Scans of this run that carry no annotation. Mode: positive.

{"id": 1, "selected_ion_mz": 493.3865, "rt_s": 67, "ms2": {"116.9707": 250,"195.0361": 999,"363.1623": 313,"364.1769": 174,"439.3436": 57,"457.3771": 313,"475.3773": 478,"476.3023": 160,"476.3220": 120,"493.3817": 122}}

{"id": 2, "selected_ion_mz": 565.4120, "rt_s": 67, "ms2": {"115.1106": 75,"371.0578": 450,"412.3241": 95,"505.3237": 315,"506.2220": 105,"529.3316": 295,"548.2559": 164,"556.8952": 303,"556.9169": 165,"565.4169": 999}}

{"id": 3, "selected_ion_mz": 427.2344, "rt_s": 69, "ms2": {"59.0619": 267,"101.0584": 26,"427.2364": 999}}

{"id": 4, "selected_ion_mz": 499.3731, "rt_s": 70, "ms2": {"59.0512": 83,"59.0693": 55,"103.0881": 137,"159.1410": 136,"263.1905": 29,"284.1718": 91,"373.9693": 35,"464.3722": 77,"499.3729": 999}}

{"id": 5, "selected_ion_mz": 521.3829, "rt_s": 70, "ms2": {"59.0515": 14,"135.1174": 14,"147.0992": 30,"217.1009": 18,"503.4166": 55,"504.1880": 27,"504.2368": 328,"512.8666": 165,"512.8804": 55,"521.3883": 999}}

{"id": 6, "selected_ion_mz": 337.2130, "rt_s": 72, "ms2": {"59.0627": 869,"131.0853": 52,"133.0661": 125,"337.2110": 999}}

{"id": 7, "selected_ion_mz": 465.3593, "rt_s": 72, "ms2": {"159.1186": 217,"163.1512": 110,"187.1139": 176,"337.1825": 315,"401.3523": 86,"405.1651": 432,"411.3250": 435,"429.3310": 400,"447.3498": 999,"465.3564": 596}}

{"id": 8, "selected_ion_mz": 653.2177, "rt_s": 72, "ms2": {"59.0621": 104,"161.1179": 21,"653.2089": 999}}

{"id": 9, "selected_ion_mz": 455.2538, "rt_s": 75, "ms2": {"59.0623": 999,"391.3597": 25,"395.3493": 57,"401.3340": 51,"419.3497": 52,"446.8313": 27,"455.2532": 849}}

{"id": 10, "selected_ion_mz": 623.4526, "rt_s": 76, "ms2": {"59.0519": 32,"89.0612": 33,"103.0755": 24,"159.1370": 23,"205.1398": 27,"217.1749": 27,"314.7314": 25,"606.3669": 34,"614.9531": 103,"623.4545": 999}}

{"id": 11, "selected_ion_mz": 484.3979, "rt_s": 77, "ms2": {"301.2080": 115,"389.3378": 204,"403.3494": 186,"407.3647": 134,"413.3433": 218,"421.3593": 152,"431.3547": 691,"449.3601": 395,"467.3676": 999,"475.8407": 65}}

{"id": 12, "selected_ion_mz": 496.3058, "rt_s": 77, "ms2": {"100.1150": 696,"104.1099": 171,"184.0738": 655,"185.0835": 303,"186.0759": 253,"283.1687": 188,"397.2069": 222,"461.3720": 559,"479.4109": 244,"496.2991": 999}}

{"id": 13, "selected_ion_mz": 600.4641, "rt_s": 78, "ms2": {"59.0503": 44,"173.1562": 56,"371.2219": 82,"503.1947": 43,"519.4283": 43,"540.2493": 33,"547.4398": 111,"583.4296": 69,"583.4502": 136,"600.4721": 999}}

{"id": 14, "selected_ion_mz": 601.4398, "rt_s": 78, "ms2": {"59.0518": 45,"89.0609": 43,"159.1361": 71,"195.0312": 45,"274.2679": 43,"504.2067": 43,"583.4185": 47,"584.4591": 125,"592.9262": 261,"601.4389": 999}}

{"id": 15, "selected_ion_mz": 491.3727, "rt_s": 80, "ms2": {"59.0626": 19,"116.9658": 54,"184.0681": 135,"195.0332": 480,"195.0442": 134,"223.1765": 74,"391.2858": 49,"473.3436": 163,"473.3689": 271,"491.3687": 999}}

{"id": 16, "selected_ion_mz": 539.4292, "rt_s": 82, "ms2": {"133.1149": 167,"223.1667": 93,"319.1940": 111,"345.2815": 115,"494.3224": 92,"503.4229": 186,"504.4062": 325,"509.7887": 93,"521.4237": 999,"539.4248": 93}}

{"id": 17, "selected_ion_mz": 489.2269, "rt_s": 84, "ms2": {"59.0625": 274,"119.0903": 53,"133.0646": 121,"134.0625": 168,"135.0754": 169,"249.1141": 127,"250.1207": 179,"309.1673": 270,"472.2886": 140,"489.2235": 999}}

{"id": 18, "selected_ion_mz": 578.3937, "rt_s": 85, "ms2": {"104.1072": 22,"184.0735": 109,"451.1659": 49,"502.3319": 54,"520.3393": 999,"561.2709": 52,"578.3926": 125}}

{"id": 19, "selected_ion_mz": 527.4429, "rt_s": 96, "ms2": {"59.0624": 287,"89.0650": 11,"133.0815": 7,"195.0283": 24,"527.4447": 999}}

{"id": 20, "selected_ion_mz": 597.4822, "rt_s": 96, "ms2": {"59.0626": 260,"104.1033": 36,"116.9729": 50,"439.2105": 12,"498.3499": 65,"524.1099": 40,"535.2869": 141,"580.1726": 84,"597.4859": 999}}

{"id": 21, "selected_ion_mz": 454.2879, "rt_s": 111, "ms2": {"149.0232": 54,"198.0491": 21,"282.2808": 82,"313.2731": 706,"393.2370": 95,"419.3470": 58,"436.2821": 242,"437.2635": 25,"437.3705": 28,"454.2929": 999}}

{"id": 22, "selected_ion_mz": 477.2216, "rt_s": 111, "ms2": {"117.0094": 49,"147.0196": 34,"165.0298": 122,"183.0420": 188,"229.0022": 578,"361.0970": 25,"379.1054": 143,"417.1568": 62,"435.1707": 999,"477.2151": 642}}

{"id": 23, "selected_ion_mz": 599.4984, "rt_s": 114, "ms2": {"59.0626": 146,"219.1721": 21,"237.0823": 23,"319.1950": 999,"337.2048": 192,"526.2881": 34,"582.2516": 23,"599.4930": 898}}

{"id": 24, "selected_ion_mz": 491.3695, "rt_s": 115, "ms2": {"117.0103": 44,"147.0200": 57,"165.0301": 104,"183.0416": 169,"211.1323": 22,"229.0036": 390,"239.1601": 45,"379.1087": 98,"435.1703": 999,"491.3732": 347}}

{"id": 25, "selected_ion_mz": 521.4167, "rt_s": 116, "ms2": {"184.0732": 186,"393.3009": 135,"401.1965": 243,"405.3802": 137,"461.2059": 70,"465.1716": 74,"467.3848": 269,"485.3921": 143,"503.4120": 979,"521.4108": 999}}

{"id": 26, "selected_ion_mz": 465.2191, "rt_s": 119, "ms2": {"119.0851": 86,"197.0733": 89,"220.1243": 302,"223.1476": 118,"235.1485": 999,"237.1644": 257,"281.1089": 112,"331.1456": 602,"409.1223": 62,"465.2170": 210}}

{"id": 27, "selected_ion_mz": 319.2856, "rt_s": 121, "ms2": {"97.9667": 557,"119.0124": 392,"133.0789": 360,"147.1140": 455,"151.0944": 999,"181.0577": 505,"258.9987": 402,"261.1056": 707,"283.2135": 421,"302.2427": 435}}

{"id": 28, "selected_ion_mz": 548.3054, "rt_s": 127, "ms2": {"119.0859": 327,"133.0649": 60,"184.0729": 34,"263.1272": 102,"307.1198": 32,"397.2023": 92,"411.1821": 47,"489.2389": 52,"531.2742": 999,"548.3069": 554}}

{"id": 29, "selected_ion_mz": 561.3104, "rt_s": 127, "ms2": {"59.0619": 95,"104.1069": 7,"281.1689": 91,"281.2651": 16,"282.2518": 11,"478.0093": 7,"502.2180": 22,"544.3793": 38,"561.3073": 999}}

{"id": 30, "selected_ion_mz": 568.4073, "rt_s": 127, "ms2": {"104.1066": 28,"184.0730": 102,"492.3438": 51,"510.3553": 999,"568.4099": 108}}

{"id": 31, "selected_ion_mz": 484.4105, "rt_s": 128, "ms2": {"89.0604": 59,"133.0856": 72,"134.0901": 30,"135.0926": 23,"283.1756": 127,"284.1796": 213,"285.1805": 253,"431.3503": 28,"467.3803": 202,"484.4098": 999}}

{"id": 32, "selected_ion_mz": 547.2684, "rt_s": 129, "ms2": {"59.0625": 132,"547.2699": 999}}

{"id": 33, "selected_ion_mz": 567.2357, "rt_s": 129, "ms2": {"59.0632": 173,"319.1891": 45,"489.3007": 28,"507.3295": 130,"509.3906": 38,"514.4342": 29,"522.3550": 58,"532.4241": 29,"549.4507": 66,"567.2362": 999}}

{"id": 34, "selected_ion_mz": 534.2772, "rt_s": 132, "ms2": {"244.9994": 57,"321.0291": 81,"377.0912": 208,"433.1548": 999,"478.2127": 24,"489.2185": 57,"534.2763": 523}}

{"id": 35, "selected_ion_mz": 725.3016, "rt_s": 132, "ms2": {"116.9696": 63,"195.0354": 884,"237.0819": 109,"531.2731": 19,"725.3026": 999}}

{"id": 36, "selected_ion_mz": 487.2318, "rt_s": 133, "ms2": {"133.0396": 21,"135.1126": 43,"151.0543": 72,"217.0983": 98,"235.1086": 245,"281.0730": 206,"427.2208": 29,"445.0269": 29,"452.3721": 30,"487.2365": 999}}

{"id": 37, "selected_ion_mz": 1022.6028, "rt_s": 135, "ms2": {"433.1531": 123,"492.3422": 999,"531.2763": 31,"534.2732": 262,"548.2965": 23,"1022.6146": 136}}

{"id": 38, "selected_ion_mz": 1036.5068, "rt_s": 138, "ms2": {"119.0853": 32,"235.1549": 22,"263.1282": 22,"397.2011": 61,"489.2135": 22,"506.3683": 29,"531.2743": 999,"547.2645": 31,"548.2988": 420,"1036.5132": 384}}

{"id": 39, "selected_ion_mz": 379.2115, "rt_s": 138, "ms2": {"149.0236": 628,"233.1875": 183,"251.2035": 237,"261.1512": 193,"326.2337": 999,"344.2353": 333,"344.2508": 222,"362.2454": 228,"362.2527": 114,"362.2693": 171}}

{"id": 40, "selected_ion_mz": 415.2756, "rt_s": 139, "ms2": {"119.0866": 42,"295.1952": 999,"313.2058": 344,"331.2143": 30,"355.2134": 201,"373.2217": 62}}

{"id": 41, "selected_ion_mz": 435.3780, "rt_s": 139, "ms2": {"59.0620": 190,"59.0668": 43,"59.0705": 45,"147.1252": 50,"195.0313": 57,"313.2048": 72,"379.0950": 268,"417.3333": 42,"417.3429": 63,"435.3779": 999}}

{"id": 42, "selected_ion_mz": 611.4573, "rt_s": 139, "ms2": {"279.2296": 148,"280.2373": 149,"295.1942": 999,"313.2059": 366,"551.4323": 924,"558.4654": 301,"569.4348": 150,"576.4725": 542,"594.4824": 452,"611.4630": 345}}

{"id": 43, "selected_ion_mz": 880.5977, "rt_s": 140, "ms2": {"119.0861": 77,"151.0990": 54,"263.1315": 64,"350.3264": 102,"397.2119": 73,"411.1884": 63,"531.2761": 999,"548.2991": 489,"820.5648": 97,"880.5968": 174}}

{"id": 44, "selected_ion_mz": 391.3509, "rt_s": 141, "ms2": {"59.0629": 504,"95.0816": 36,"149.0231": 574,"167.0320": 54,"177.0872": 49,"196.0454": 65,"251.0450": 59,"265.2189": 45,"356.2889": 52,"391.3548": 999}}

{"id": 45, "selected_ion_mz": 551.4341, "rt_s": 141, "ms2": {"119.0858": 311,"120.0876": 99,"237.1642": 107,"295.1935": 494,"309.1301": 79,"313.2042": 251,"414.2054": 109,"533.4532": 117,"534.2896": 999,"551.4380": 672}}

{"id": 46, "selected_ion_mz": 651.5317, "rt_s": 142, "ms2": {"59.0628": 118,"184.0738": 516,"185.0762": 110,"195.0321": 95,"591.3854": 43,"591.4099": 86,"593.4689": 29,"606.1662": 102,"633.4708": 60,"651.5291": 999}}

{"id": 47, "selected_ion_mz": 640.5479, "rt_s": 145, "ms2": {"279.2336": 105,"405.3666": 24,"435.3446": 23,"559.4700": 80,"577.4836": 195,"580.2945": 26,"595.4896": 53,"605.4760": 24,"623.3088": 59,"640.5494": 999}}

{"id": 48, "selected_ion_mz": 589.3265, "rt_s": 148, "ms2": {"59.0626": 135,"119.0852": 11,"195.0350": 5,"305.2338": 11,"395.0710": 5,"397.2003": 5,"557.3774": 6,"571.4487": 26,"587.6349": 6,"589.3266": 999}}

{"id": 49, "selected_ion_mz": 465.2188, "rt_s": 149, "ms2": {"131.0840": 67,"197.0739": 71,"220.1256": 361,"223.1469": 204,"225.0655": 59,"235.1466": 941,"237.1627": 236,"331.1448": 999,"430.3342": 266,"465.2202": 204}}

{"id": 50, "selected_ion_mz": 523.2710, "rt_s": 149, "ms2": {"59.0619": 136,"184.0734": 195,"195.0419": 141,"235.1478": 60,"403.2201": 229,"505.3583": 101,"505.4104": 134,"505.4351": 94,"506.3760": 63,"523.2719": 999}}

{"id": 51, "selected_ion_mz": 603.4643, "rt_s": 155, "ms2": {"321.2109": 999,"323.2770": 45,"339.2191": 290,"483.1800": 27,"487.2845": 24,"546.3487": 21,"603.4661": 971}}

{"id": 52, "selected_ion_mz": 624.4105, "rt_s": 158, "ms2": {"59.0623": 187,"184.0733": 41,"506.2888": 41,"525.3712": 91,"562.3192": 227,"571.4692": 86,"589.4388": 40,"589.4807": 102,"607.4857": 129,"624.4114": 999}}

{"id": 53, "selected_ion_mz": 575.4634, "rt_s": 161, "ms2": {"195.0412": 110,"305.2498": 69,"403.3557": 95,"425.3452": 146,"461.3580": 118,"515.2312": 330,"515.3426": 125,"557.4527": 463,"557.4941": 93,"575.4677": 999}}

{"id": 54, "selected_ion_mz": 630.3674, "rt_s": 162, "ms2": {"100.1133": 162,"119.0848": 164,"133.0651": 53,"263.1252": 87,"307.1211": 44,"355.0699": 77,"397.1967": 100,"411.1723": 51,"531.2742": 999,"600.3237": 220}}

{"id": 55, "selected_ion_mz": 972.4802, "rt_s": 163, "ms2": {"581.2429": 138,"637.3053": 999,"654.3320": 241,"972.4847": 202}}

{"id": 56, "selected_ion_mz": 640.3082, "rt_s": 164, "ms2": {"395.0894": 52,"471.1270": 20,"525.3622": 26,"527.1827": 70,"528.1844": 110,"583.2275": 23,"583.2460": 138,"584.2506": 335,"623.3056": 69,"640.3157": 999}}

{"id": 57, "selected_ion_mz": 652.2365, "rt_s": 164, "ms2": {"184.0713": 49,"635.2939": 999,"643.3084": 36}}

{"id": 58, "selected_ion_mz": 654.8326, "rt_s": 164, "ms2": {"337.0244": 70,"393.0869": 67,"469.1175": 38,"525.1804": 211,"581.2422": 713,"582.2471": 65,"637.3040": 999,"638.3109": 190}}

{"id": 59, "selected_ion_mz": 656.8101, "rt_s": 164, "ms2": {"525.1763": 30,"526.1824": 37,"527.1855": 78,"581.2396": 84,"582.2457": 99,"583.2484": 373,"637.3057": 194,"638.3084": 31,"639.3110": 999,"656.8112": 45}}

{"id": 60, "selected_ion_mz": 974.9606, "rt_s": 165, "ms2": {"581.2473": 196,"583.2478": 67,"637.3026": 999,"638.3102": 276,"639.3083": 231,"640.3107": 136,"654.3326": 203,"655.3342": 67,"659.2850": 742,"974.9619": 668}}

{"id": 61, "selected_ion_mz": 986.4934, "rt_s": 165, "ms2": {"581.2465": 106,"637.3023": 853,"638.3172": 57,"639.3198": 29,"654.3309": 285,"659.2859": 59,"676.2591": 57,"682.3624": 999,"683.3548": 42,"986.4990": 455}}

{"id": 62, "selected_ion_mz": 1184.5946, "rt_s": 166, "ms2": {"119.0866": 27,"397.2001": 55,"411.1805": 29,"531.2746": 999,"548.2999": 79,"637.3044": 152,"654.3315": 49,"1184.6011": 426}}

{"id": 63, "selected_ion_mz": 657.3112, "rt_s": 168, "ms2": {"527.1841": 29,"528.1880": 43,"581.2395": 37,"582.2424": 32,"583.2466": 112,"584.2499": 240,"637.3029": 87,"638.3090": 63,"639.3124": 88,"640.3105": 999}}

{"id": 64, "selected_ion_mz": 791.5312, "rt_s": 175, "ms2": {"116.9684": 101,"195.0356": 999,"261.1056": 27,"553.2421": 60,"597.4456": 204,"755.5594": 47,"773.5143": 79}}

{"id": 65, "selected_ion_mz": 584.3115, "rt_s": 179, "ms2": {"107.0488": 49,"159.0798": 253,"175.0190": 75,"195.0380": 67,"231.0769": 57,"253.1237": 48,"483.1894": 85,"539.2548": 978,"567.4592": 96,"584.3129": 999}}

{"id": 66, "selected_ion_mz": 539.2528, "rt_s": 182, "ms2": {"104.1082": 91,"107.0524": 62,"159.0795": 215,"175.0126": 102,"184.0724": 310,"231.0766": 89,"483.1986": 172,"521.3985": 127,"522.4252": 86,"539.2548": 999}}

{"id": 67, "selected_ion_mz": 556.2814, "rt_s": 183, "ms2": {"159.0810": 180,"175.0158": 47,"231.0769": 72,"355.0703": 55,"357.0685": 142,"371.1020": 68,"372.1000": 47,"373.1006": 206,"483.1917": 115,"539.2542": 999}}

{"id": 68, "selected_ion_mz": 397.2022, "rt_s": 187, "ms2": {"101.0586": 35,"119.0847": 999,"135.0808": 163,"149.0219": 631,"256.9557": 563,"263.1364": 171,"337.0896": 258,"379.2858": 68,"380.2201": 445,"397.2027": 770}}

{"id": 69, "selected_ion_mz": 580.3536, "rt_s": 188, "ms2": {"116.9709": 46,"152.9880": 32,"195.0353": 999,"562.4827": 26,"563.4598": 31,"580.3497": 387}}

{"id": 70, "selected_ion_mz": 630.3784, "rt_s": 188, "ms2": {"100.1134": 155,"119.0863": 168,"133.0650": 29,"263.1310": 30,"341.0162": 27,"373.0974": 36,"397.2115": 59,"411.1717": 30,"531.2687": 577,"630.3776": 999}}

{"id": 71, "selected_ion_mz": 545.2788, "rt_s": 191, "ms2": {"144.9454": 22,"165.0334": 32,"183.0410": 105,"229.0028": 320,"303.2383": 44,"321.2409": 101,"379.1039": 98,"415.2029": 23,"435.1688": 999,"545.2820": 317}}

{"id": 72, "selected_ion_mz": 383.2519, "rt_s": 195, "ms2": {"81.0753": 24,"157.1032": 35,"323.2253": 999,"341.2367": 482,"359.2451": 39,"365.3150": 36,"383.2541": 694}}

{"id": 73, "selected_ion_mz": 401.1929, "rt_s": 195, "ms2": {"85.0670": 11,"121.0985": 26,"289.0733": 51,"312.2925": 32,"323.2254": 136,"341.2396": 66,"343.1927": 100,"364.8607": 11,"378.2426": 70,"401.1960": 999}}

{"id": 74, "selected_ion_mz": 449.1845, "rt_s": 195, "ms2": {"97.0061": 43,"117.0097": 84,"147.0209": 120,"149.0349": 39,"165.0309": 44,"243.0190": 382,"361.0994": 69,"367.2834": 57,"417.1551": 175,"449.1837": 999}}

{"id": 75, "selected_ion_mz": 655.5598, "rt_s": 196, "ms2": {"59.0622": 41,"219.1703": 39,"525.1806": 66,"526.1660": 71,"581.2478": 45,"581.2764": 42,"582.2437": 282,"582.2766": 41,"638.3085": 999,"655.5575": 216}}

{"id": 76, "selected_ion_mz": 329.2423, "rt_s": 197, "ms2": {"312.2862": 999}}

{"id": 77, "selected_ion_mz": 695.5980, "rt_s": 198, "ms2": {"217.0250": 33,"351.1449": 34,"351.1991": 26,"351.3073": 999,"355.2141": 34,"411.0167": 46,"411.0426": 74,"635.4165": 34,"635.4474": 177,"695.5967": 415}}

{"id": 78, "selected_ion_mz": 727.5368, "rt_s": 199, "ms2": {"309.2115": 125,"323.2254": 238,"327.2189": 60,"341.2272": 29,"341.2389": 96,"383.2512": 169,"443.2676": 232,"607.4952": 331,"667.5181": 999,"685.5278": 20}}

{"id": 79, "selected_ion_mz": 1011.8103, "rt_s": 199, "ms2": {"309.2104": 98,"401.2684": 24,"443.2604": 55,"653.5201": 23,"667.5188": 999,"727.5162": 101,"727.5397": 63,"727.5692": 56,"951.7843": 179,"1011.8124": 979}}

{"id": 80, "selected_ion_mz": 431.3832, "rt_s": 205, "ms2": {"116.9699": 193,"161.0383": 131,"163.1478": 219,"195.0340": 653,"228.1992": 96,"237.0825": 999,"244.1905": 124,"312.3012": 73,"386.3198": 75,"413.3397": 97}}

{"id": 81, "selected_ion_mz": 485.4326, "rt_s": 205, "ms2": {"59.0622": 159,"100.1150": 999,"323.2224": 278,"324.2248": 310,"324.2365": 620,"326.2967": 777,"383.2385": 404,"384.2518": 810,"403.2235": 311}}

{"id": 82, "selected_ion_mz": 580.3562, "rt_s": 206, "ms2": {"116.9668": 45,"134.9794": 28,"152.9942": 22,"195.0354": 999,"295.9235": 24,"513.1926": 24,"562.4839": 99,"580.3499": 300}}

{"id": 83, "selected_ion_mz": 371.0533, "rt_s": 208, "ms2": {"59.0626": 303,"116.9680": 399,"129.0529": 90,"184.8575": 77,"195.0356": 831,"268.2654": 204,"268.9509": 167,"329.0103": 339,"353.3295": 128,"371.0540": 999}}

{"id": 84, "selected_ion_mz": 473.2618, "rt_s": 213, "ms2": {"59.0646": 151,"116.9638": 77,"195.0275": 105,"195.0430": 124,"279.1003": 185,"473.2596": 999}}

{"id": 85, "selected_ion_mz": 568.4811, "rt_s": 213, "ms2": {"195.1301": 42,"279.2339": 299,"433.3849": 44,"487.4590": 97,"497.4299": 264,"515.4459": 500,"533.4562": 999,"550.4692": 40,"551.4515": 416,"568.4786": 697}}

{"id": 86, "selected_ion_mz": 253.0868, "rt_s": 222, "ms2": {"59.0635": 259,"88.9371": 23,"114.9530": 28,"116.9684": 496,"152.9885": 23,"195.0359": 999,"236.1777": 48,"253.0893": 92}}

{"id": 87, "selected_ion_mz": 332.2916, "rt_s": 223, "ms2": {"105.0325": 55,"149.0599": 416,"207.0311": 138,"223.0601": 64,"281.0415": 54,"284.7874": 54,"297.2509": 55,"315.2527": 42,"315.2777": 42,"332.2956": 999}}

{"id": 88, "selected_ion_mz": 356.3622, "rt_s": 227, "ms2": {"59.0632": 576,"97.1022": 42,"109.1010": 33,"122.0721": 35,"125.1316": 36,"234.2383": 65,"253.1392": 76,"298.3078": 74,"322.3220": 77,"339.3432": 999}}

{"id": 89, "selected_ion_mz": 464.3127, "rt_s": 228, "ms2": {"165.0901": 109,"181.0225": 59,"207.0384": 25,"423.3311": 135,"429.3963": 27,"447.0988": 27,"447.1199": 45,"447.2859": 999,"464.3131": 307}}

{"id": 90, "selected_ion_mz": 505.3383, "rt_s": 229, "ms2": {"59.0631": 229,"133.0676": 28,"195.0322": 108,"408.3369": 49,"505.3414": 999}}

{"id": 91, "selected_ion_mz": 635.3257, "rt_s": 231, "ms2": {"59.0650": 24,"163.1130": 29,"219.1767": 104,"223.0471": 37,"271.2086": 23,"361.1004": 70,"467.1378": 118,"523.2043": 77,"579.2581": 159,"635.3253": 999}}

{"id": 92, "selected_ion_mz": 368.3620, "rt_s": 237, "ms2": {"59.0621": 810,"101.0595": 999,"149.0224": 617,"195.0371": 365,"309.0947": 368,"310.3032": 584,"351.2318": 490,"351.2405": 490,"351.2515": 392,"351.3382": 392}}

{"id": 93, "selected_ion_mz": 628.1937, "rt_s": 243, "ms2": {"223.0636": 199,"266.9995": 126,"281.0515": 139,"341.0180": 148,"355.0705": 821,"371.1013": 999,"429.0881": 171,"445.1224": 308,"593.1592": 86,"628.1923": 601}}

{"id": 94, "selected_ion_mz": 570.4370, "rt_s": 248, "ms2": {"133.0636": 44,"177.0904": 503,"281.2495": 14,"371.2080": 111,"489.4671": 91,"517.4592": 81,"535.4652": 53,"553.4282": 17,"553.4773": 77,"570.4377": 999}}

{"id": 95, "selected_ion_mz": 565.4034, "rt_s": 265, "ms2": {"133.1022": 52,"195.0344": 61,"195.1157": 42,"283.2066": 81,"361.2495": 72,"371.0560": 195,"374.2683": 45,"419.2940": 50,"427.3028": 132,"565.4019": 999}}

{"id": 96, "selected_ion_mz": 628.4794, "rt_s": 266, "ms2": {"177.0912": 270,"223.0633": 38,"281.0543": 50,"341.0138": 42,"355.0728": 167,"371.0989": 130,"445.1253": 62,"611.4290": 155,"611.4847": 63,"628.4714": 999}}

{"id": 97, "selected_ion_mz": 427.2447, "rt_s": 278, "ms2": {"164.9833": 882,"178.9993": 999,"180.9769": 210,"192.9833": 124,"194.9970": 923,"210.9889": 389,"247.0604": 773,"261.0742": 289,"279.0828": 75,"345.1471": 166}}

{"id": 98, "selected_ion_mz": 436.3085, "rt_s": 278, "ms2": {"98.9770": 44,"149.0248": 89,"363.1032": 45,"374.2769": 81,"376.2886": 519,"391.2944": 58,"394.3009": 138,"419.1650": 999,"419.3173": 70,"436.3113": 781}}

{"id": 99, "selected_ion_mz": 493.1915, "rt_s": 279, "ms2": {"159.0814": 75,"223.0477": 412,"241.0647": 93,"279.1158": 33,"476.2885": 174,"493.1974": 999}}

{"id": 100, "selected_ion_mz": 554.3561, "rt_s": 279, "ms2": {"217.0189": 999,"281.0502": 225,"355.0663": 47,"360.3222": 127,"371.0923": 65,"376.2827": 32,"387.2826": 33,"519.4040": 153,"554.3537": 380}}

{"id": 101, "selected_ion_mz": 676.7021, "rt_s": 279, "ms2": {"303.3043": 50,"304.3092": 32,"321.3158": 107,"322.3196": 128,"338.3419": 895,"339.3450": 999}}

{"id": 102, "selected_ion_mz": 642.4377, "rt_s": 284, "ms2": {"119.0837": 194,"385.2928": 82,"505.3470": 100,"509.1748": 96,"513.1965": 134,"568.2589": 116,"569.2621": 91,"625.3199": 999,"625.4106": 843,"642.4300": 506}}

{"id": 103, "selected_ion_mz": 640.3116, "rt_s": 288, "ms2": {"280.1181": 29,"336.1806": 37,"454.1245": 48,"455.1273": 56,"510.1873": 167,"511.1902": 262,"566.2493": 80,"567.2528": 245,"622.3121": 128,"623.3138": 999}}

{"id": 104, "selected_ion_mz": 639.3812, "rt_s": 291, "ms2": {"335.1773": 68,"336.1808": 85,"453.1228": 75,"454.1267": 109,"509.1854": 191,"510.1877": 325,"565.2474": 88,"566.2502": 378,"621.3099": 81,"622.3111": 999}}

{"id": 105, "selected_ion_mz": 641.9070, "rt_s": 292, "ms2": {"280.1208": 28,"455.1248": 27,"456.1310": 26,"511.1895": 109,"512.1917": 173,"567.2546": 47,"568.2540": 142,"623.3139": 29,"624.3183": 999,"625.3257": 44}}

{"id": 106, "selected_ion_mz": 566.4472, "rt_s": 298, "ms2": {"104.1068": 50,"184.0724": 20,"223.0513": 18,"224.0563": 16,"280.1178": 13,"453.1245": 15,"454.1280": 25,"509.1765": 15,"510.1884": 125,"566.4548": 999}}

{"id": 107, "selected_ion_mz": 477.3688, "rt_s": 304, "ms2": {"59.0627": 627,"195.0364": 98,"271.2041": 61,"335.1831": 108,"372.9417": 43,"417.1569": 76,"417.3356": 61,"445.3731": 125,"459.3698": 48,"477.3673": 999}}

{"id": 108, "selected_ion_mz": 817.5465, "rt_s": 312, "ms2": {"163.1105": 76,"219.1731": 173,"470.2318": 46,"526.2831": 50,"576.2722": 202,"632.3265": 328,"688.3937": 721,"744.4605": 223,"800.5157": 73,"817.5463": 999}}

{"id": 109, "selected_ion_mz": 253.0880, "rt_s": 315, "ms2": {"59.0631": 359,"116.9673": 574,"134.9771": 55,"152.9905": 30,"195.0367": 999,"253.0918": 110}}

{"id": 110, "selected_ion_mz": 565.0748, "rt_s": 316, "ms2": {"116.9671": 26,"195.0351": 235,"268.9469": 40,"311.0015": 49,"329.0092": 145,"353.0449": 24,"371.0553": 999}}

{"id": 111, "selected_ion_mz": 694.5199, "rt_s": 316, "ms2": {"448.7827": 25,"458.4374": 50,"474.4716": 76,"492.4842": 117,"579.5456": 28,"664.9730": 128,"694.5213": 999}}

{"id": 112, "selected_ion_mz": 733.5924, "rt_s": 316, "ms2": {"184.0725": 210,"657.5365": 28,"675.4954": 29,"675.5469": 999,"733.5950": 453}}

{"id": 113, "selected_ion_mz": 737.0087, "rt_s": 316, "ms2": {"184.0736": 106,"514.4576": 107,"678.5269": 204,"697.5253": 476,"705.9966": 83,"737.0128": 999}}

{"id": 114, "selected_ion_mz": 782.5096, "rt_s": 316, "ms2": {"184.0739": 334,"514.4438": 84,"514.4684": 130,"599.4917": 60,"616.4086": 46,"638.4493": 337,"697.5274": 999,"697.5585": 41,"723.4827": 50,"782.5142": 885}}

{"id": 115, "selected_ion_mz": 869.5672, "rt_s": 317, "ms2": {"184.0723": 150,"657.5347": 23,"675.5463": 999,"869.5775": 211}}

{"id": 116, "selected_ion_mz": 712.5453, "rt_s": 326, "ms2": {"59.0622": 232,"184.0724": 307,"540.4720": 103,"664.4503": 107,"677.2108": 58,"683.0040": 72,"701.5117": 59,"701.5530": 999,"710.2040": 44,"710.2408": 59}}

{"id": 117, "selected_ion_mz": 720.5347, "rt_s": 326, "ms2": {"100.1127": 12,"184.0734": 35,"461.7791": 10,"500.4835": 19,"518.4988": 57,"621.3480": 407,"680.4072": 56,"690.9774": 19,"691.0124": 69,"720.5352": 999}}

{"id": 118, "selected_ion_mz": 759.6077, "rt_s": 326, "ms2": {"184.0726": 230,"701.5587": 999}}

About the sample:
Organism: Homo sapiens
Study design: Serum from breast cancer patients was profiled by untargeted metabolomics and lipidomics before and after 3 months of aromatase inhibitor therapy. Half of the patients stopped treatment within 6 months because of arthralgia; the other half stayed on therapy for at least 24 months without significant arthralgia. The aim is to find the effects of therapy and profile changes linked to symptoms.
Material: serum
Clinical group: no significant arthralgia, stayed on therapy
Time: baseline
Treatment: before aromatase inhibitor therapy
Method: positive mode
Data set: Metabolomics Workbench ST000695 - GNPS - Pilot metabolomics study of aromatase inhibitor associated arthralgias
